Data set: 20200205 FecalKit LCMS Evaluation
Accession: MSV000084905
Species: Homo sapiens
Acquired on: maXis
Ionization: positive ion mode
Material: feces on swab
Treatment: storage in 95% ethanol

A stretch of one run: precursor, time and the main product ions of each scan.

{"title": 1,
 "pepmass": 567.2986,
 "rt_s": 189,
 "mz_values": [567.2984,564.2852,89.0299,180.0831,556.3051,556.8074,262.0720,565.2863,305.1738,217.0880,133.0605,564.7896,565.3239,393.1974],
 "intensity_values": [100,17,16,14,13,12,10,7,6,6,6,6,6,5]}

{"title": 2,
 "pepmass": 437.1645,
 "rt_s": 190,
 "mz_values": [437.1665,378.0885,420.1386,421.1398,379.0900,349.0591,262.0458,366.0906,180.0812,318.0381,348.0780,435.1959,291.0507,321.0717],
 "intensity_values": [100,70,35,20,20,12,8,8,7,7,6,6,5,5]}

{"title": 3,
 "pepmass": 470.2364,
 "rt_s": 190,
 "mz_values": [470.2358,89.0312,468.3065,133.0635,459.2449,180.0811,347.1600,86.0678,166.0725,467.2262,270.0979,454.2292,189.0327,177.0970],
 "intensity_values": [100,12,11,11,7,7,6,6,6,5,5,5,4,4]}

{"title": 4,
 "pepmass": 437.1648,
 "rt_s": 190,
 "mz_values": [437.1660,378.0889,420.1381,421.1396,379.0916,180.0803,89.0292,349.0612,306.0422,133.0618,435.1131,366.0834,318.0456,435.2289],
 "intensity_values": [100,36,24,8,7,6,6,6,6,5,4,4,4,3]}

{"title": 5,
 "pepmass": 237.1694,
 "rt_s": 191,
 "mz_values": [237.1708,95.0553,109.0732,137.1084,81.0374,121.0748,219.1596,181.1029,123.0878,123.0542,99.0520,139.0876,157.0961,177.1452],
 "intensity_values": [100,52,44,25,23,20,18,14,11,10,10,9,9,9]}

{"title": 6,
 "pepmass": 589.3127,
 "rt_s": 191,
 "mz_values": [589.3099,586.2997,586.8007,89.0293,578.3168,133.0606,578.8207,180.0821,263.1246,587.3194,437.2297,86.0680,481.2576,393.2056],
 "intensity_values": [100,18,16,12,10,10,10,7,7,7,5,4,4,4]}

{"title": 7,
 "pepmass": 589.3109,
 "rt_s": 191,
 "mz_values": [589.3112,586.2990,578.8212,578.3167,586.8009,133.0633,180.0802,586.8307,89.0281,587.3116,120.0551,261.1197,579.3192,177.0945],
 "intensity_values": [100,16,11,8,8,7,6,5,5,5,4,3,3,3]}

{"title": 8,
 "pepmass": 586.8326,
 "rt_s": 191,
 "mz_values": [133.0623,89.0298,578.3207,180.0817,578.8157,393.2039,261.1134,87.0131,305.1745,349.1710,394.2022,327.1589,177.0918,137.0350],
 "intensity_values": [100,99,89,56,53,34,27,25,23,23,23,22,21,21]}

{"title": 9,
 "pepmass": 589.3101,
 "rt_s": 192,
 "mz_values": [589.3104,586.3021,578.3184,133.0606,180.0835,578.8212,586.8081,89.0291,579.3276,587.2930,261.1159,587.3389,393.2034,177.0924],
 "intensity_values": [100,22,19,13,12,9,8,8,6,6,6,5,5,4]}

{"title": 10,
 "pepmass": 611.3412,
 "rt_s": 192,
 "mz_values": [611.3388,609.3268,345.1721,344.1606,343.1575,470.2596,285.1460,180.0820,486.2514,608.3093,166.0675,466.2299,225.1247,608.2585],
 "intensity_values": [100,63,47,45,42,29,27,24,16,14,11,8,7,7]}

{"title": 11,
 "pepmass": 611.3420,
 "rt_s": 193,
 "mz_values": [345.1700,609.3307,470.2638,343.1549,344.1607,608.3152,486.2567,89.0311,600.8391,608.8109,133.0621,346.1769,180.0830,166.0652],
 "intensity_values": [100,72,61,56,49,32,31,30,26,20,20,18,15,14]}

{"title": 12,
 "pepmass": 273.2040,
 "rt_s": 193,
 "mz_values": [86.0656,160.1127,273.2021,83.0562,206.1016,180.0861,224.0829,126.0684,199.1640,189.0431,182.0552,161.1122,257.0765,169.0540],
 "intensity_values": [100,89,30,15,15,13,10,10,9,9,8,8,8,8]}

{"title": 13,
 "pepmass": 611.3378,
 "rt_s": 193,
 "mz_values": [611.3326,345.1712,470.2602,609.3293,486.2572,600.8347,608.3156,600.3344,133.0627,89.0311,346.1731,344.1622,471.2632,343.1556],
 "intensity_values": [100,29,19,14,14,13,13,11,11,7,7,7,7,6]}

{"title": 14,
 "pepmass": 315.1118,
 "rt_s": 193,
 "mz_values": [133.0402,297.0989,315.1108,123.0200,145.0428,165.0353,279.0858,107.0216,298.1035,134.0449,137.0370,280.0896,166.0652,105.0406],
 "intensity_values": [100,40,23,19,17,16,13,10,8,7,6,6,4,4]}

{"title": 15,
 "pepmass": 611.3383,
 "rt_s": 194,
 "mz_values": [611.3356,345.1710,470.2617,486.2574,608.3147,609.3260,346.1748,600.3315,600.8350,180.0822,471.2625,608.8237,344.1600,166.0648],
 "intensity_values": [100,40,25,17,9,9,9,8,8,7,6,6,5,5]}

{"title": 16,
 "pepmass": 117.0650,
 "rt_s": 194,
 "mz_values": [117.0655,89.0305,87.0146,75.0106,99.0515],
 "intensity_values": [100,70,21,20,4]}

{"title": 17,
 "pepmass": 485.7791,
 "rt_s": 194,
 "mz_values": [187.0890,86.0675,180.0824,199.1655,136.0510,227.1573,372.6939,195.0932,185.0716,233.1109,261.1112,274.1296,188.0923,319.1634],
 "intensity_values": [100,36,36,34,29,25,24,15,15,14,14,13,13,12]}

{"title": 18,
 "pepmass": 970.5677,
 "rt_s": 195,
 "mz_values": [744.3973,970.5686,358.1627,471.2556,558.2841,745.4034,136.0526,233.1128,195.0941,261.1116,443.2584,746.3922,180.0809,784.4599],
 "intensity_values": [100,75,45,44,44,34,32,27,25,20,16,14,14,14]}

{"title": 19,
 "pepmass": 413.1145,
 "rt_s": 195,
 "mz_values": [413.1142,180.0885,325.0988,411.3105,126.0643,411.0985,116.0457,201.0840,403.1902,355.1084,123.0159,315.1190,411.1807,354.1625],
 "intensity_values": [100,2,1,1,1,1,1,1,1,1,1,1,1,1]}

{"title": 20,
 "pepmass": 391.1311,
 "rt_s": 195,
 "mz_values": [355.1093,313.0961,271.0834,281.0684,373.1205,356.1118,314.0998,253.0702,285.0997,239.0540,211.0565,272.0869,282.0750,298.0720],
 "intensity_values": [100,81,42,25,25,22,18,11,10,9,8,6,6,6]}

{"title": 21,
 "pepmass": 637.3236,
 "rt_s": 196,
 "mz_values": [344.1631,637.3234,343.1556,345.1665,469.2545,285.1477,512.2360,633.8387,271.1319,269.1133,211.1066,634.3454,270.1216,470.2562],
 "intensity_values": [100,75,54,23,12,11,9,9,9,5,5,5,4,4]}

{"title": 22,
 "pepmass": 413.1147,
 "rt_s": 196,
 "mz_values": [413.1145,411.2139,180.0858,288.1476,220.1165,411.1074,86.0643,207.0529,300.0847,311.1463,411.2944,200.0884,303.1023,326.1013],
 "intensity_values": [100,3,3,2,2,2,2,2,2,2,2,1,1,1]}

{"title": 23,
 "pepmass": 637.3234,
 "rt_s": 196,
 "mz_values": [637.3235,344.1632,343.1556,345.1656,469.2527,285.1461,512.2350,271.1298,269.1145,633.8383,470.2575,270.1212,284.1371,513.2373],
 "intensity_values": [100,88,44,17,9,8,8,7,4,3,3,3,3,3]}

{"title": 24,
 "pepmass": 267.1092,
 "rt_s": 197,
 "mz_values": [267.1090,207.0824,165.0336,149.0739,249.0960,189.0714,221.1011,211.0427,151.0161,203.0867,126.0665,225.0944,231.0830,121.0420],
 "intensity_values": [100,57,46,29,25,19,17,16,14,13,12,12,11,11]}

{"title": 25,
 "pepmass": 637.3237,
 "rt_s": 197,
 "mz_values": [637.3241,344.1632,343.1558,345.1668,469.2527,285.1464,271.1300,512.2355,284.1389,269.1146,270.1219],
 "intensity_values": [100,83,40,18,9,7,7,6,3,3,3]}

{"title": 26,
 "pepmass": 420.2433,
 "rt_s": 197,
 "mz_values": [420.2426,234.1340,174.1068,359.2259,128.0459,295.1546,168.0818,216.1220,376.2494,235.1346,293.1722,126.0670,251.1614,84.0477],
 "intensity_values": [100,97,43,25,16,15,14,12,12,10,10,10,9,7]}

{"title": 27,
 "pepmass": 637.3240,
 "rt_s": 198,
 "mz_values": [637.3242,344.1640,343.1553,345.1674,469.2543,271.1317,285.1469,512.2380,470.2560,284.1400,270.1214,329.1423,269.1161,346.1681],
 "intensity_values": [100,74,41,16,10,7,7,7,3,3,3,3,3,3]}

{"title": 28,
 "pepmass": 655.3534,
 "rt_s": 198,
 "mz_values": [655.3516,652.3402,652.8452,644.3597,89.0302,653.3558,180.0832,133.0605,644.8663,393.2023,645.3595,481.2604,177.0922,525.2985],
 "intensity_values": [100,18,17,11,11,10,8,8,7,5,5,4,4,4]}

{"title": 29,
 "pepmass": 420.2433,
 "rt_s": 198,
 "mz_values": [420.2432,234.1339,174.1062,168.0812,235.1353,128.0451,359.2262,376.2495,295.1481,293.1714,126.0661,166.0687,162.1063,360.2257],
 "intensity_values": [100,88,37,32,31,25,25,21,20,19,15,12,10,10]}

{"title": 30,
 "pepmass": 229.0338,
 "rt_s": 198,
 "mz_values": [229.0342,157.0427,185.0410,184.0351,186.0436,129.0456,139.0316,158.0455,225.0294,140.0388,195.0365,115.0321,167.0408,180.0437],
 "intensity_values": [100,22,16,3,2,2,1,1,1,1,1,1,1,1]}

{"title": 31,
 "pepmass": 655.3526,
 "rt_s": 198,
 "mz_values": [655.3517,652.3425,644.3584,652.8484,89.0303,644.8583,133.0622,653.3563,177.0938,180.0817,393.2019,645.3679,653.2772,287.1352],
 "intensity_values": [100,15,14,12,9,9,7,6,5,5,4,4,4,4]}

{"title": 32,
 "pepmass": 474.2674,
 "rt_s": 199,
 "mz_values": [474.2662,182.0731,136.0627,183.0743,180.0818,472.2422,120.0541,471.9034,170.0764,472.1979],
 "intensity_values": [100,96,19,8,7,5,4,4,3,3]}

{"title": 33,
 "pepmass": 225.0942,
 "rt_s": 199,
 "mz_values": [225.0939,141.0212,179.0723,133.0771,150.0676,207.0864,202.1217,134.0717,212.0304,93.0399,161.0356,196.9621,142.8996,179.1279],
 "intensity_values": [100,12,11,11,10,10,10,10,9,9,9,9,9,9]}

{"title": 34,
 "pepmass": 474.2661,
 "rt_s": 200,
 "mz_values": [474.2663,182.0724,136.0630,180.0823,183.0760,168.0781,170.0717,472.2314,164.0634],
 "intensity_values": [100,89,18,12,9,5,4,3,3]}

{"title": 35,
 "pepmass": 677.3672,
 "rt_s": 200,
 "mz_values": [677.3639,666.3738,674.3546,674.8621,666.8784,89.0287,675.3657,133.0621,481.2574,180.0846,261.1142,393.2029,177.0928,667.3802],
 "intensity_values": [100,14,12,11,9,8,7,6,5,4,4,3,3,3]}

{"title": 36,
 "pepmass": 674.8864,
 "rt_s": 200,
 "mz_values": [666.8755,666.3685,89.0300,133.0630,437.2299,180.0832,525.2875,667.3757,663.8942,177.0912,393.1978,672.3889,261.1161,243.1047],
 "intensity_values": [100,90,79,56,37,32,27,26,21,19,19,16,16,15]}

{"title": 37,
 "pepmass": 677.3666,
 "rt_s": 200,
 "mz_values": [677.3632,674.3547,666.3712,666.8784,674.8591,89.0303,133.0603,180.0827,675.3690,667.3751,437.2317,305.1466,377.1325,303.1598],
 "intensity_values": [100,17,15,14,12,9,8,8,7,4,4,4,4,4]}

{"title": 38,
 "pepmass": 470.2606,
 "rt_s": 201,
 "mz_values": [470.2611,345.1702,346.1749,156.0554,166.0664,468.2992,180.0821,285.1481,152.0489,468.2479,182.0748,126.0669,344.1627,212.1143],
 "intensity_values": [100,58,14,14,13,13,11,10,8,6,6,6,6,5]}

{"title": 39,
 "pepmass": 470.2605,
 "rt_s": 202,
 "mz_values": [470.2598,345.1711,346.1743,468.3047,285.1454,166.0644,180.0825,344.1651,156.0538,126.0676,272.1354,286.1518,211.1047,271.1349],
 "intensity_values": [100,59,18,17,11,11,10,8,8,6,6,6,5,5]}

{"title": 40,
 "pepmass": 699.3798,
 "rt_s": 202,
 "mz_values": [699.3782,696.8813,688.3910,696.3718,133.0612,688.8889,89.0296,697.3667,177.0944,689.3837,180.0829,349.1813,525.2913,482.2585],
 "intensity_values": [100,18,18,15,10,9,7,7,6,5,4,4,4,4]}

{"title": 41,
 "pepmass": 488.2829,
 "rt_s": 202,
 "mz_values": [488.2824,196.0894,178.0777,197.0918,180.0818,184.0885,179.0806,263.1242,160.0656,110.0438,293.1758],
 "intensity_values": [100,81,37,8,5,4,4,4,4,4,3]}

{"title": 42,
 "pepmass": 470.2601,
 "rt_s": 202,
 "mz_values": [470.2610,345.1711,346.1748,180.0817,285.1459,166.0662,468.2982,272.1376,126.0661,344.1638,347.1786,271.1293,213.1220,198.0971],
 "intensity_values": [100,77,17,10,8,6,6,6,6,4,4,4,3,3]}

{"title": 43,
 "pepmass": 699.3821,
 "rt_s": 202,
 "mz_values": [699.3765,688.3845,696.8952,696.3638,89.0296,688.8879,481.2592,133.0613,177.0920,697.3982,180.0835,349.1735,689.3876,261.1237],
 "intensity_values": [100,14,14,14,13,13,10,10,7,7,7,6,6,5]}

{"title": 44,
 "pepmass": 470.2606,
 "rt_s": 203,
 "mz_values": [470.2608,345.1706,346.1740,285.1459,166.0645,271.1304,344.1638,468.3020,180.0811,126.0662,211.1063,272.1370,194.0632,347.1777],
 "intensity_values": [100,46,12,5,5,4,3,3,3,3,3,2,2,2]}

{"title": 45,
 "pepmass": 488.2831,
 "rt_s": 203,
 "mz_values": [196.0894,488.2825,178.0776,197.0925,180.0816,184.0872,110.0446,179.0816,160.0652],
 "intensity_values": [100,85,35,13,8,7,5,4,3]}

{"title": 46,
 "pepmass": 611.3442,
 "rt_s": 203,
 "mz_values": [468.2460,611.3432,344.1637,593.3359,469.2470,594.3372,343.1541,345.1678,301.1429,285.1490,180.0826,211.1049,329.1364,194.0634],
 "intensity_values": [100,91,59,52,31,25,24,20,20,15,14,13,10,9]}

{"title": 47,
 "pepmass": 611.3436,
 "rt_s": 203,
 "mz_values": [611.3434,468.2448,593.3328,344.1631,343.1552,469.2476,594.3356,285.1475,301.1412,345.1690,180.0822,329.1387,245.1140,470.2531],
 "intensity_values": [100,68,52,50,22,22,21,12,11,11,10,7,5,5]}

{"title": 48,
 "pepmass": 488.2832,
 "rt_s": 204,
 "mz_values": [196.0899,488.2826,178.0775,197.0922,180.0829,184.0875,110.0439,179.0833],
 "intensity_values": [100,92,33,12,9,6,5,4]}

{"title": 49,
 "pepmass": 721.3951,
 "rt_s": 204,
 "mz_values": [721.3908,710.4023,718.9065,718.3833,710.9028,89.0301,719.4060,133.0607,437.2290,180.0816,349.1761,711.4072,569.3097,525.2817],
 "intensity_values": [100,26,17,13,13,11,11,9,7,7,6,6,5,5]}

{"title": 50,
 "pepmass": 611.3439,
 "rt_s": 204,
 "mz_values": [611.3434,468.2453,593.3335,344.1633,343.1562,469.2494,594.3378,301.1429,285.1475,345.1669,329.1401,180.0821,595.3434,211.1055],
 "intensity_values": [100,65,52,46,21,20,20,12,12,10,6,6,5,4]}

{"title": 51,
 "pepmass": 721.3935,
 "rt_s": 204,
 "mz_values": [721.3939,718.8865,710.4001,719.3986,89.0302,710.9022,180.0820,473.2122,133.0606,718.3824,481.2596,177.0917,217.0887,261.1185],
 "intensity_values": [100,19,15,13,12,11,10,10,10,8,7,6,5,5]}

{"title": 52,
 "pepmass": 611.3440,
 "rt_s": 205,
 "mz_values": [611.3436,468.2453,593.3325,344.1626,469.2482,594.3363,343.1572,285.1467,301.1432,345.1663,211.1057,470.2516,329.1395,180.0827],
 "intensity_values": [100,65,49,39,24,22,17,12,11,9,6,5,5,5]}

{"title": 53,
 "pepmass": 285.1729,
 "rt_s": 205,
 "mz_values": [285.1729,268.1309,239.1651,197.1135,267.1580,129.0455,131.0609,183.0968,168.0700,158.0746,145.0773,159.0931,133.0750,183.0689],
 "intensity_values": [100,50,39,22,20,18,18,16,14,14,14,14,12,12]}

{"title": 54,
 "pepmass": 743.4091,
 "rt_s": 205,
 "mz_values": [743.4026,740.9236,732.4177,740.3999,741.4295,732.9194,89.0301,733.4150,741.3939,133.0622,481.2646,483.2882,263.1259,393.2010],
 "intensity_values": [100,20,16,15,15,15,13,12,8,8,8,7,7,7]}

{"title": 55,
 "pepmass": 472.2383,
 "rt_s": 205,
 "mz_values": [180.0822,472.2405,347.1518,303.1596,470.2593,181.0856,304.1623,348.1541,345.1735,124.0507,168.0466,346.1716,166.0664,86.0658],
 "intensity_values": [100,57,38,37,16,14,8,8,6,5,5,5,5,3]}

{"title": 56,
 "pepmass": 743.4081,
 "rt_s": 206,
 "mz_values": [743.4066,740.9237,732.4089,740.3937,732.9158,741.4261,133.0643,89.0290,481.2574,733.4128,353.1742,86.0661,177.0909,525.2851],
 "intensity_values": [100,18,17,14,12,10,9,9,9,8,5,5,5,5]}

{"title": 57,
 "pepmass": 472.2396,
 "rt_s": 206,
 "mz_values": [180.0820,472.2406,303.1593,347.1508,181.0855,304.1620,348.1548,168.0447,124.0500],
 "intensity_values": [100,56,42,38,12,8,8,5,4]}

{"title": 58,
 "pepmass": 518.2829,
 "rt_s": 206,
 "mz_values": [500.2723,518.2840,375.1838,501.2733,398.3369,166.0658,180.0823,399.3386,357.1739,376.1921,516.2021,315.1605,516.2717,210.0996],
 "intensity_values": [100,38,33,31,18,18,15,10,8,7,6,5,4,4]}

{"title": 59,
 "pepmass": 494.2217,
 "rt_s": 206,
 "mz_values": [398.3344,494.2228,399.3377,202.0657,474.3575,180.0833],
 "intensity_values": [100,43,22,13,6,6]}

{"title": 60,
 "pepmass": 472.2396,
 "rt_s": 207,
 "mz_values": [180.0825,472.2400,347.1512,303.1589,181.0860,348.1562,293.1734,304.1630,168.0440,168.0810,124.0497],
 "intensity_values": [100,60,40,39,13,8,7,7,4,4,4]}

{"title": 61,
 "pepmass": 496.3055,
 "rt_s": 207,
 "mz_values": [398.3347,399.3382,496.3062,494.2232,400.3419,202.0663],
 "intensity_values": [100,25,11,7,4,3]}

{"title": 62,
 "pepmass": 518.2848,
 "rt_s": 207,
 "mz_values": [398.3342,518.2869,500.2726,399.3391,375.1849,501.2770,166.0646,180.0835,400.3440,301.1425,376.1838,393.1964,120.0553,357.1736],
 "intensity_values": [100,87,58,33,25,14,10,8,5,4,4,4,3,3]}

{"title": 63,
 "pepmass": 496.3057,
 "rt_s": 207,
 "mz_values": [398.3351,399.3378,496.3053,400.3423,494.2236],
 "intensity_values": [100,31,19,4,4]}

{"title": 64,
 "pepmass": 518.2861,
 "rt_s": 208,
 "mz_values": [398.3347,518.2877,500.2719,399.3358,180.0825,501.2740,375.1832,516.2786,502.2808,263.1251,376.1876,166.0628,315.1628,357.1765],
 "intensity_values": [100,78,31,28,10,10,8,8,5,5,4,4,4,4]}

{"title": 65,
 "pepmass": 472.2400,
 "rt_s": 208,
 "mz_values": [180.0826,472.2406,303.1586,347.1502,181.0868,168.0810,348.1560,168.0455,124.0512,293.1743,470.2584,304.1663,120.0559],
 "intensity_values": [100,34,29,25,17,12,7,6,6,6,5,5,3]}

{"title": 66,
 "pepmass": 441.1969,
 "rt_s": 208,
 "mz_values": [177.0351,441.1989,265.1414,145.0060,178.0384,291.1212,117.0091,180.0838,266.1404,439.1784,439.2232,118.0104,149.0371,120.0550],
 "intensity_values": [100,50,48,31,11,7,6,5,4,3,3,3,3,3]}

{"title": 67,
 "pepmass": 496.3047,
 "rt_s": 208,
 "mz_values": [398.3342,399.3376,494.2234,496.3046,202.0665,400.3409,180.0826,184.0531],
 "intensity_values": [100,31,18,14,6,5,4,3]}

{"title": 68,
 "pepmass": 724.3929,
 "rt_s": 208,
 "mz_values": [724.3931,599.3057,474.2159,345.1726,600.3149,285.1484,180.0839,473.2162,166.0631,722.3815,475.2226,307.1170,126.0666,470.2736],
 "intensity_values": [100,53,45,19,15,13,13,10,8,7,6,6,5,4]}

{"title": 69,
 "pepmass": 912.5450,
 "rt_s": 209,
 "mz_values": [912.5453,698.4097,415.2127,173.1072,215.1229,699.4138,201.1074,397.2036,581.3256,514.2815,215.0856,627.3688,180.0800,213.1453],
 "intensity_values": [100,38,33,30,16,12,11,10,9,9,8,8,7,7]}

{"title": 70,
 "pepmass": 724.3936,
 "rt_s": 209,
 "mz_values": [724.3911,599.3068,474.2165,600.3116,345.1722,475.2249,166.0651,180.0825,285.1434,721.3792,225.1245,150.0678,309.1228,327.1596],
 "intensity_values": [100,46,42,19,15,14,12,12,9,6,5,5,5,5]}

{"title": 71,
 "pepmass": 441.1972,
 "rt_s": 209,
 "mz_values": [177.0344,441.1969,265.1423,178.0383,180.0824,145.0072,150.0716,423.1484,120.0552,168.0786,173.1184,439.1768,266.1400,294.0642],
 "intensity_values": [100,34,23,13,12,10,6,5,5,4,4,4,4,4]}

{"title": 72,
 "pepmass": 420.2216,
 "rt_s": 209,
 "mz_values": [295.1320,420.2228,296.1366,235.1070,236.1136,220.0824,126.0666,418.2218,180.0849,417.3470,83.0533,347.1489,403.2407,222.0961],
 "intensity_values": [100,86,23,10,8,5,5,5,4,4,4,3,3,3]}

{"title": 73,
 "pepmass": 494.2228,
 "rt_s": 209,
 "mz_values": [416.3463,494.2224,417.3499,474.3569,398.3330,202.0670,180.0812,475.3579,492.3639,184.0535],
 "intensity_values": [100,32,23,17,12,7,5,5,5,4]}

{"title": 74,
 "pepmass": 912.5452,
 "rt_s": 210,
 "mz_values": [912.5421,173.1080,698.4130,201.1082,415.2112,328.1752,514.2928,494.2305,699.4177,486.2939,215.0845,397.2017,468.2378,215.1223],
 "intensity_values": [100,32,29,23,21,16,15,14,11,11,11,9,9,9]}

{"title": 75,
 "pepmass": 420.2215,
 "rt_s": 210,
 "mz_values": [295.1327,420.2231,296.1366,180.0808,235.1063,83.0547,369.0571,221.0889,417.3510,126.0632,418.3491,220.0820,418.2036],
 "intensity_values": [100,89,18,8,8,5,5,5,5,3,3,3,3]}

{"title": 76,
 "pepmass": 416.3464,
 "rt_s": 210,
 "mz_values": [416.3471,295.1312,290.0898,180.0828,235.1074,292.1044,333.0608,369.0594,414.2335,120.0548,275.1266,291.0948,387.0657,136.0553],
 "intensity_values": [100,19,9,6,4,4,3,3,3,3,3,2,2,2]}

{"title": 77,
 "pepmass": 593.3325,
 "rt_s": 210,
 "mz_values": [593.3329,345.1725,468.2439,470.2607,344.1629,469.2467,346.1759,591.3194,343.1530,180.0823,285.1449,166.0654,471.2612,469.2034],
 "intensity_values": [100,65,37,32,18,16,16,16,14,13,11,10,7,6]}

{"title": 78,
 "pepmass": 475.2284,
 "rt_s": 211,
 "mz_values": [180.0826,475.2285,347.1529,303.1584,472.2417,181.0864,473.2430,168.0802,95.0199,351.1880,348.1510,305.1754,333.1756,157.0797],
 "intensity_values": [100,41,19,14,14,13,13,8,5,5,5,5,5,4]}

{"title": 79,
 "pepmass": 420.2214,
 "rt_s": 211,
 "mz_values": [295.1325,420.2205,296.1335,235.1068,417.3471,418.3531,180.0820,126.0661,221.0891,280.1114,236.1137,249.1194,319.2014,418.1981],
 "intensity_values": [100,57,20,15,11,10,9,6,6,5,4,4,3,3]}

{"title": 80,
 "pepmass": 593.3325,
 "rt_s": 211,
 "mz_values": [593.3320,344.1633,345.1709,343.1571,468.2441,591.3167,470.2599,285.1468,346.1709,469.2505,180.0825,166.0643,225.1219,471.2617],
 "intensity_values": [100,29,28,18,15,13,10,8,6,5,5,4,2,2]}

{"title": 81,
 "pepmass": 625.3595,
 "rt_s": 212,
 "mz_values": [622.0278,468.2455,593.3329,623.0336,625.3608,344.1624,594.3355,469.2475,343.1542,301.1441,540.0016,180.0816,331.9432,345.1658],
 "intensity_values": [100,32,32,29,28,18,11,9,8,7,6,6,5,4]}

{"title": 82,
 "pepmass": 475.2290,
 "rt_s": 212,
 "mz_values": [180.0823,475.2253,305.1775,472.2400,347.1537,184.0797,181.0808,293.1863,473.2337,348.1527,168.0834,126.0690,95.0200,138.0686],
 "intensity_values": [100,25,12,12,11,11,11,9,8,8,8,7,7,6]}

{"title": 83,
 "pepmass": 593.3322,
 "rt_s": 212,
 "mz_values": [593.3330,344.1632,343.1553,345.1695,468.2444,285.1471,591.3178,470.2587,469.2500,225.1230,211.1059,271.1312,346.1747,471.2646],
 "intensity_values": [100,48,29,19,12,11,9,8,7,4,3,3,2,2]}

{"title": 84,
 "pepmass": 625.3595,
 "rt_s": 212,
 "mz_values": [622.0284,468.2440,593.3344,625.3599,344.1635,623.0308,594.3364,469.2484,343.1548,285.1466,301.1426,540.0046,345.1655,393.9605],
 "intensity_values": [100,65,64,53,44,30,27,23,20,13,13,10,10,7]}

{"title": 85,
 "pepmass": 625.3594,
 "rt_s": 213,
 "mz_values": [622.0296,593.3333,468.2441,625.3603,344.1630,623.0330,469.2499,594.3349,343.1561,301.1430,285.1467,345.1669,540.0033,408.2223],
 "intensity_values": [100,80,80,62,51,30,28,27,19,17,16,9,8,7]}

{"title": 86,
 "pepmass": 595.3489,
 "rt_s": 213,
 "mz_values": [595.3492,345.1716,470.2612,471.2640,346.1747,166.0651,285.1469,344.1631,180.0819,593.3332,272.1376,472.2672,178.0661,213.1207],
 "intensity_values": [100,71,68,27,23,15,14,10,7,5,5,4,4,4]}

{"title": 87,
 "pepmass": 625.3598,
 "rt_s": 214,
 "mz_values": [622.0291,468.2458,593.3329,625.3607,344.1641,623.0327,469.2487,594.3332,343.1559,301.1435,285.1459,180.0823,345.1680,595.3427],
 "intensity_values": [100,70,69,55,46,26,24,23,17,16,12,9,9,9]}

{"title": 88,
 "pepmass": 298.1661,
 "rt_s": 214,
 "mz_values": [126.0666,83.0546,298.1663,166.0652,285.1476,225.1208,198.0968,211.1046,212.1121,180.0815,127.0705,213.1198,84.0575,271.1280],
 "intensity_values": [100,55,26,19,18,12,12,12,10,8,8,7,7,7]}

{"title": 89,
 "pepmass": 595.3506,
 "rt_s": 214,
 "mz_values": [595.3489,345.1716,470.2611,471.2644,346.1745,285.1469,166.0651,180.0820,344.1633,272.1380,213.1208,212.1129,178.0659,225.1221],
 "intensity_values": [100,83,64,33,29,24,24,10,10,8,8,7,7,6]}

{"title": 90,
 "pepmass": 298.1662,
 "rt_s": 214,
 "mz_values": [126.0661,83.0548,298.1662,285.1475,166.0653,211.1040,225.1215,127.0689,212.1152,180.0832,213.1200,152.0474,268.1540,272.1359],
 "intensity_values": [100,51,37,18,18,11,9,9,8,7,7,6,6,5]}

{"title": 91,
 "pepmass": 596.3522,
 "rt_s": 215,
 "mz_values": [345.1719,596.3531,470.2612,471.2643,346.1746,166.0651,285.1469,180.0818,344.1635,272.1379,213.1207,178.0660,212.1130,225.1224],
 "intensity_values": [100,89,78,40,37,30,28,12,10,9,9,8,8,7]}
